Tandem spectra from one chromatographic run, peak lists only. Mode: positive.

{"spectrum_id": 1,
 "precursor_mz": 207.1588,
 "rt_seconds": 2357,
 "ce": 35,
 "mz_values": [89.0889, 101.0861, 107.0856, 119.1050, 133.0964, 134.1797, 145.0936, 151.0820, 152.1074, 163.1280],
 "intensity_values": [289, 18, 13, 13, 564, 23, 297, 1000, 34, 13]}

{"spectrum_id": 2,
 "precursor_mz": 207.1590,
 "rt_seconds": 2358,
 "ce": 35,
 "mz_values": [119.0963, 133.1629, 145.0912, 151.0960, 152.1859, 163.0985, 165.0640, 189.1702],
 "intensity_values": [11, 550, 319, 1000, 53, 11, 10, 18]}

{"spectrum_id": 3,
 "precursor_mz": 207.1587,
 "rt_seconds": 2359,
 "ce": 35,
 "mz_values": [101.1194, 119.1203, 133.1038, 134.1567, 145.0517, 146.1632, 151.0919, 152.1682, 189.0524],
 "intensity_values": [23, 13, 539, 15, 307, 12, 1000, 20, 14]}

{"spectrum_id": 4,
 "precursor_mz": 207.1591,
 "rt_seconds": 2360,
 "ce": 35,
 "mz_values": [89.1199, 119.1551, 151.0984, 189.1370],
 "intensity_values": [303, 12, 1000, 13]}

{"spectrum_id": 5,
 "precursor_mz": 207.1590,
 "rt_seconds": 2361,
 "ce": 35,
 "mz_values": [89.0595, 133.1760, 134.1548, 145.0852, 146.1733, 151.1046, 152.1947, 163.1190, 189.2318],
 "intensity_values": [276, 514, 19, 349, 18, 1000, 34, 13, 14]}

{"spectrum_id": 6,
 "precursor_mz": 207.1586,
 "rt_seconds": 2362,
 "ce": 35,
 "mz_values": [89.0614, 101.1179, 133.0856, 145.0764, 146.1730, 151.1217, 189.0515],
 "intensity_values": [298, 21, 507, 313, 12, 1000, 17]}

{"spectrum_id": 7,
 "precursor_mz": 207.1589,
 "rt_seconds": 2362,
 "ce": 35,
 "mz_values": [89.0536, 133.0637, 134.1084, 145.0806, 146.0953, 151.1019, 152.1740, 189.2048],
 "intensity_values": [280, 511, 15, 309, 15, 1000, 31, 11]}

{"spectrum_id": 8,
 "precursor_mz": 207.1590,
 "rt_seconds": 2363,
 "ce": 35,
 "mz_values": [89.1088, 101.1094, 107.1202, 119.0270, 133.1779, 145.0810, 146.0981, 151.1551, 152.1902, 189.1920],
 "intensity_values": [281, 19, 15, 16, 534, 287, 15, 1000, 29, 16]}

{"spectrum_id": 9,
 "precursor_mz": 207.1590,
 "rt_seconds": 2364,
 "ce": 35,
 "mz_values": [101.0054, 133.0820, 134.0898, 145.1459, 151.0818, 152.1512],
 "intensity_values": [22, 516, 22, 304, 1000, 34]}

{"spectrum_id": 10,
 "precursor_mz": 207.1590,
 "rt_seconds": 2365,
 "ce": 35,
 "mz_values": [107.0953, 119.1104, 133.1239, 145.1253, 146.1868, 151.0833, 152.1751, 163.1192, 189.1674],
 "intensity_values": [19, 11, 560, 342, 12, 1000, 35, 16, 15]}

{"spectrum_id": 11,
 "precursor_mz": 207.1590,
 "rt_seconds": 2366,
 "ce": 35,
 "mz_values": [107.0496, 119.1212, 133.0895, 134.1350, 145.0905, 146.1271, 151.1213, 189.0488],
 "intensity_values": [14, 13, 519, 19, 343, 11, 1000, 19]}

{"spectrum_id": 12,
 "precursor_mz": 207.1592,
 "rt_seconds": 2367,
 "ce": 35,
 "mz_values": [107.0513, 119.0309, 133.1092, 145.0822, 151.0712, 163.1234, 189.1732],
 "intensity_values": [21, 12, 562, 331, 1000, 10, 16]}

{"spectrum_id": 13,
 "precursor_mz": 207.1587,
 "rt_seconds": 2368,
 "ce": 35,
 "mz_values": [101.0960, 133.1556, 134.1473, 145.0429, 146.0542, 151.1129, 152.1563, 163.2038, 189.1924],
 "intensity_values": [23, 552, 12, 336, 12, 1000, 32, 10, 16]}

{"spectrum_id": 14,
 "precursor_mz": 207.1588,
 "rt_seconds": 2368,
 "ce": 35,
 "mz_values": [107.0916, 133.1049, 145.0643, 146.1533, 151.0910, 152.1817, 189.1911],
 "intensity_values": [21, 549, 297, 14, 1000, 30, 13]}

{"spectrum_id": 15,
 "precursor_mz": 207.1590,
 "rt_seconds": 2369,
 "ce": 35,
 "mz_values": [101.0983, 133.1130, 134.1800, 145.1143, 151.1105, 163.0919, 189.1534],
 "intensity_values": [18, 540, 15, 329, 1000, 10, 16]}

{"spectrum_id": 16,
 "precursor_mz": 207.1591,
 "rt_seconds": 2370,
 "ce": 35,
 "mz_values": [107.1140, 119.0501, 133.0792, 145.1040, 151.0671, 152.1765],
 "intensity_values": [18, 15, 477, 277, 1000, 20]}

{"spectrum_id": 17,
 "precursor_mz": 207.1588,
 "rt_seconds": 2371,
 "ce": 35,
 "mz_values": [89.0817, 107.1217, 133.0832, 134.0794, 145.0887, 146.1895, 151.0459, 152.1069, 189.1906],
 "intensity_values": [308, 16, 620, 23, 354, 18, 1000, 28, 17]}

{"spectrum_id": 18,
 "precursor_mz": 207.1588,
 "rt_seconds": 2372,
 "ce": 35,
 "mz_values": [89.0927, 101.0430, 106.9894, 119.1353, 133.0807, 134.1266, 145.1263, 151.0592, 152.0406, 189.1241],
 "intensity_values": [268, 20, 16, 13, 516, 21, 327, 1000, 24, 17]}

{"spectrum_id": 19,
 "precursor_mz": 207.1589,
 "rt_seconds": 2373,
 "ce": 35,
 "mz_values": [101.0518, 133.1020, 134.1200, 145.1578, 146.1830, 151.1568, 152.1551, 162.9659, 189.0636],
 "intensity_values": [18, 487, 22, 310, 12, 1000, 31, 12, 18]}

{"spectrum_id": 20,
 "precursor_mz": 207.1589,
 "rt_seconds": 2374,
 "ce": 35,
 "mz_values": [107.0967, 119.1180, 133.1744, 134.1219, 145.1038, 151.0794, 189.1253],
 "intensity_values": [12, 11, 538, 16, 293, 1000, 16]}

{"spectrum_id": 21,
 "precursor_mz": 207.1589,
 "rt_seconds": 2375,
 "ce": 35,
 "mz_values": [89.1241, 107.0724, 119.1552, 134.1335, 145.1212, 151.0887, 152.1067, 163.2141, 189.1856],
 "intensity_values": [287, 22, 19, 12, 326, 1000, 29, 11, 13]}

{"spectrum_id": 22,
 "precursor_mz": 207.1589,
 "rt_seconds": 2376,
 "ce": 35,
 "mz_values": [89.0737, 101.0582, 119.1167, 133.1549, 134.1186, 145.1709, 151.0850, 152.1554, 189.1706],
 "intensity_values": [280, 12, 14, 553, 17, 321, 1000, 33, 11]}

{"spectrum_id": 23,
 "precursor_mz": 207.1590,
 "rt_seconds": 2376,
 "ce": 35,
 "mz_values": [89.0857, 101.1351, 133.1227, 134.1694, 145.1788, 151.0408, 152.1897, 189.1604],
 "intensity_values": [274, 15, 517, 18, 307, 1000, 27, 18]}

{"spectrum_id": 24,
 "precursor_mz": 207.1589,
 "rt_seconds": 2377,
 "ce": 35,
 "mz_values": [101.0313, 107.1235, 133.1064, 145.1185, 151.0812, 152.1301, 163.1779, 189.1286],
 "intensity_values": [18, 19, 541, 351, 1000, 18, 10, 11]}

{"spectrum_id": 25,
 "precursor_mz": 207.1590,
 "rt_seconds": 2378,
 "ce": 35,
 "mz_values": [107.0959, 133.0639, 134.0779, 145.1051, 151.0675, 152.1442, 189.1084],
 "intensity_values": [18, 494, 21, 331, 1000, 40, 16]}

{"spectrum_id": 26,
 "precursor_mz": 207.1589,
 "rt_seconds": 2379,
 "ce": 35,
 "mz_values": [101.1046, 119.1487, 133.1585, 151.0517, 152.1711, 189.1625],
 "intensity_values": [17, 14, 557, 1000, 35, 22]}

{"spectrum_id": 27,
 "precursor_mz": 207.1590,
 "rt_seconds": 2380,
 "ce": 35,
 "mz_values": [101.1114, 107.1371, 133.1303, 134.1173, 145.0959, 151.1578, 152.0854, 189.1699],
 "intensity_values": [18, 15, 511, 26, 314, 1000, 38, 20]}

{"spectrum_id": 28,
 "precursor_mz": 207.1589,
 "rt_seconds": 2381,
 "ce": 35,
 "mz_values": [107.1414, 119.1520, 134.0821, 145.1902, 151.0615, 152.1910, 163.1979, 188.9794],
 "intensity_values": [15, 11, 10, 307, 1000, 27, 11, 16]}

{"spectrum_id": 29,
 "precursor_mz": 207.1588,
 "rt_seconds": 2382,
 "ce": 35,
 "mz_values": [89.0733, 101.0661, 133.0920, 134.0978, 145.0412, 146.0895, 151.0909, 152.1952, 189.1308],
 "intensity_values": [272, 13, 491, 17, 287, 11, 1000, 32, 11]}

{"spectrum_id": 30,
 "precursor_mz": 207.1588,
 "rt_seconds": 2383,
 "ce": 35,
 "mz_values": [89.0748, 101.1025, 119.1382, 133.0831, 134.1139, 145.0988, 151.0787, 152.1763, 189.1059],
 "intensity_values": [295, 16, 12, 523, 13, 319, 1000, 28, 13]}

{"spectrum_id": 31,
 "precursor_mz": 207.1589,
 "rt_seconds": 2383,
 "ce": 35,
 "mz_values": [101.1285, 119.0643, 133.0893, 145.1571, 146.1765, 151.0863, 152.1862, 189.2357],
 "intensity_values": [18, 12, 505, 289, 11, 1000, 39, 18]}

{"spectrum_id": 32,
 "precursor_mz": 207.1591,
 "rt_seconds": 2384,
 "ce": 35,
 "mz_values": [101.1189, 119.1349, 133.0902, 134.1414, 145.1918, 146.1555, 151.1423, 188.9380],
 "intensity_values": [23, 11, 526, 16, 305, 14, 1000, 19]}

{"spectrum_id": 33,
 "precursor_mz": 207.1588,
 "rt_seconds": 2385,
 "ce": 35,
 "mz_values": [100.9986, 107.1285, 119.1626, 133.1132, 145.0841, 151.1000, 152.1862, 189.1496],
 "intensity_values": [23, 16, 14, 567, 345, 1000, 37, 18]}

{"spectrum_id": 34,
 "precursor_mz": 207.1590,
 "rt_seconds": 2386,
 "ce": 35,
 "mz_values": [89.0945, 101.0998, 145.1663, 151.1450, 152.1703, 189.2240],
 "intensity_values": [284, 20, 283, 1000, 36, 12]}

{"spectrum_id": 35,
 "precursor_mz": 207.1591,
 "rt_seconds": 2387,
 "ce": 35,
 "mz_values": [107.0661, 119.1539, 134.1201, 145.1767, 146.0977, 151.1499, 189.1932],
 "intensity_values": [14, 15, 14, 334, 14, 1000, 14]}

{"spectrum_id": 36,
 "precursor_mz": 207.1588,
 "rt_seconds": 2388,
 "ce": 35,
 "mz_values": [89.0714, 119.0727, 133.0657, 145.0782, 146.1547, 151.0866, 152.1854, 163.0528, 188.9104],
 "intensity_values": [308, 14, 548, 362, 18, 1000, 39, 14, 24]}

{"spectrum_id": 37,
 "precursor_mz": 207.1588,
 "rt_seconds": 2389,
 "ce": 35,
 "mz_values": [101.1018, 119.0590, 133.1005, 134.1569, 145.1010, 151.1037, 152.1547, 189.0785],
 "intensity_values": [24, 10, 562, 20, 337, 1000, 27, 15]}

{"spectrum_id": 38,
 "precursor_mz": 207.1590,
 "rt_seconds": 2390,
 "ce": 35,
 "mz_values": [89.0856, 101.0063, 133.0754, 134.0591, 145.0818, 151.0867, 152.1797, 189.1395],
 "intensity_values": [294, 15, 553, 20, 334, 1000, 39, 10]}

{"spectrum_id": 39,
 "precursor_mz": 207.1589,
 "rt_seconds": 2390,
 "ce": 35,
 "mz_values": [89.0500, 133.0627, 134.1510, 145.0939, 146.1840, 151.0979, 152.1995, 189.0954],
 "intensity_values": [280, 545, 22, 330, 18, 1000, 47, 21]}

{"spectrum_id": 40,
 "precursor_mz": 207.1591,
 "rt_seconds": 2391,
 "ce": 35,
 "mz_values": [101.1207, 119.1131, 133.1130, 145.1179, 146.1638, 151.1591, 152.1401, 189.1418],
 "intensity_values": [19, 16, 520, 306, 11, 1000, 28, 25]}

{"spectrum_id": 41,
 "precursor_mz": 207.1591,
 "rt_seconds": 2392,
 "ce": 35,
 "mz_values": [89.0560, 100.9980, 133.0823, 145.1083, 146.1911, 151.0717, 152.0916],
 "intensity_values": [267, 20, 511, 317, 13, 1000, 34]}

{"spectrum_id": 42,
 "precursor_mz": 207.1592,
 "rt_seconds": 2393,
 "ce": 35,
 "mz_values": [89.0625, 101.0557, 119.1042, 133.1422, 145.0749, 146.1634, 151.1476, 152.1383, 189.0865],
 "intensity_values": [284, 23, 12, 550, 324, 11, 1000, 27, 15]}

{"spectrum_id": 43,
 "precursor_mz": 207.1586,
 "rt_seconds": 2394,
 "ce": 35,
 "mz_values": [89.0545, 101.0556, 119.1283, 133.0618, 134.1596, 145.1588, 146.1813, 151.1048, 152.1004, 189.1950],
 "intensity_values": [281, 21, 14, 503, 17, 292, 16, 1000, 30, 12]}

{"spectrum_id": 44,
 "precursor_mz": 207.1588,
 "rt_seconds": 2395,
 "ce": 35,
 "mz_values": [89.1049, 101.1192, 119.1229, 133.1219, 145.0984, 151.0490, 152.1670, 163.0585, 189.0622],
 "intensity_values": [284, 18, 10, 558, 289, 1000, 26, 11, 22]}

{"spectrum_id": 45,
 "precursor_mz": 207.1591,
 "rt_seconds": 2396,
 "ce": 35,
 "mz_values": [101.0914, 107.1479, 133.1636, 134.1309, 145.1045, 151.0736, 152.1876, 189.1281],
 "intensity_values": [26, 19, 530, 14, 332, 1000, 21, 12]}

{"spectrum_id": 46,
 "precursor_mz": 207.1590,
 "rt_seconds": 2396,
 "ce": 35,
 "mz_values": [119.0856, 133.0904, 134.1141, 145.1503, 151.1073, 152.1794, 189.0821],
 "intensity_values": [12, 518, 10, 302, 1000, 21, 17]}

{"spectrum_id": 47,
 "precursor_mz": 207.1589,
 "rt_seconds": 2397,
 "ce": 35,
 "mz_values": [89.1264, 101.0610, 107.1464, 133.0703, 134.1561, 145.0757, 151.0677, 189.1528],
 "intensity_values": [296, 21, 17, 484, 21, 297, 1000, 15]}

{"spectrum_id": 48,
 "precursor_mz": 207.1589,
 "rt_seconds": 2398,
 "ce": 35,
 "mz_values": [101.1217, 119.0688, 133.0876, 134.1564, 145.1006, 146.1768, 151.1650, 189.1316],
 "intensity_values": [18, 12, 519, 18, 331, 21, 1000, 16]}

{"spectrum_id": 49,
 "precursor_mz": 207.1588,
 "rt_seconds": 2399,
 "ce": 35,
 "mz_values": [89.0368, 101.1349, 107.1143, 133.1601, 134.1291, 145.0675, 146.1737, 151.1108, 152.1451, 189.0665],
 "intensity_values": [250, 22, 18, 498, 14, 302, 16, 1000, 29, 14]}

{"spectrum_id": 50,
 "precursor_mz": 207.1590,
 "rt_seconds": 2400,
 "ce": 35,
 "mz_values": [89.0591, 101.0775, 133.0772, 134.0817, 145.1759, 146.1051, 151.0729, 152.1156, 163.1355, 189.1567],
 "intensity_values": [293, 22, 507, 13, 301, 13, 1000, 25, 13, 13]}

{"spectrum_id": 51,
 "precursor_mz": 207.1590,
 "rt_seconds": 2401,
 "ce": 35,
 "mz_values": [101.1040, 119.1109, 133.1649, 134.1705, 145.0713, 146.1205, 151.1070, 163.1344, 189.1080],
 "intensity_values": [25, 13, 536, 16, 290, 13, 1000, 13, 15]}

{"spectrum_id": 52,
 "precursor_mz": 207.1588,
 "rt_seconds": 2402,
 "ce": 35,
 "mz_values": [101.0555, 107.1392, 133.0689, 134.1608, 145.1601, 151.0838, 152.1786, 189.0128],
 "intensity_values": [21, 13, 529, 22, 330, 1000, 55, 18]}

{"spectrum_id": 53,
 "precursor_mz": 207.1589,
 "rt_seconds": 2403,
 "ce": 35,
 "mz_values": [89.1126, 101.0629, 133.0863, 145.1597, 151.1012, 152.1817, 189.0154],
 "intensity_values": [290, 14, 511, 298, 1000, 28, 12]}

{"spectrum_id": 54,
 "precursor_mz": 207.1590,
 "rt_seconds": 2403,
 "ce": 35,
 "mz_values": [89.1021, 100.9558, 133.0510, 134.1565, 145.0618, 151.1567, 152.1253, 163.1375, 189.0097],
 "intensity_values": [289, 18, 520, 25, 297, 1000, 36, 11, 15]}

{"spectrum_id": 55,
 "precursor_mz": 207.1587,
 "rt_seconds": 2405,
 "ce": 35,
 "mz_values": [89.1153, 101.0615, 119.1374, 133.1514, 145.1001, 146.1825, 151.0620, 152.1745],
 "intensity_values": [299, 16, 18, 496, 342, 16, 1000, 38]}

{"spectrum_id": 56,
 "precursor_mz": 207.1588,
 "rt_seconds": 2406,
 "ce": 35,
 "mz_values": [101.0335, 107.0753, 133.0904, 134.1457, 145.0983, 146.1156, 151.0788, 152.1818, 189.0437],
 "intensity_values": [18, 18, 561, 17, 332, 11, 1000, 40, 20]}

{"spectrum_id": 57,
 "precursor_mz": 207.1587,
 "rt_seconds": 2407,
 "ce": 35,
 "mz_values": [89.1010, 101.0287, 133.0918, 134.1560, 145.0611, 146.1873, 151.0962, 152.1889, 163.2079, 189.1246],
 "intensity_values": [297, 18, 558, 12, 306, 12, 1000, 20, 11, 17]}

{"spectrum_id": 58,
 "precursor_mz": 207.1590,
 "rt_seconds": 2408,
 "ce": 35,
 "mz_values": [89.0760, 101.1277, 133.1629, 145.0959, 151.0893, 152.1934, 163.1661, 189.1615],
 "intensity_values": [283, 19, 539, 291, 1000, 16, 11, 13]}

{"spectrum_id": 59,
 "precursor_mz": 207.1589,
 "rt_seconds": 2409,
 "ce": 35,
 "mz_values": [89.0675, 101.1197, 107.1474, 119.1380, 145.1040, 151.0644, 152.1852, 189.1590],
 "intensity_values": [305, 21, 12, 12, 357, 1000, 29, 17]}

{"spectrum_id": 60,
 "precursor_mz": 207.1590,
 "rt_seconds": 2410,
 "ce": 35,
 "mz_values": [89.0521, 119.1201, 133.1714, 134.1532, 145.1021, 146.1879, 151.0896, 152.1545, 189.0662],
 "intensity_values": [281, 11, 512, 13, 315, 11, 1000, 20, 15]}

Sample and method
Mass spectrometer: LTQ-FT (Thermo Fisher Scientific)
This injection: blank injection
Title: Lotus japonicus flower metabolite analysis
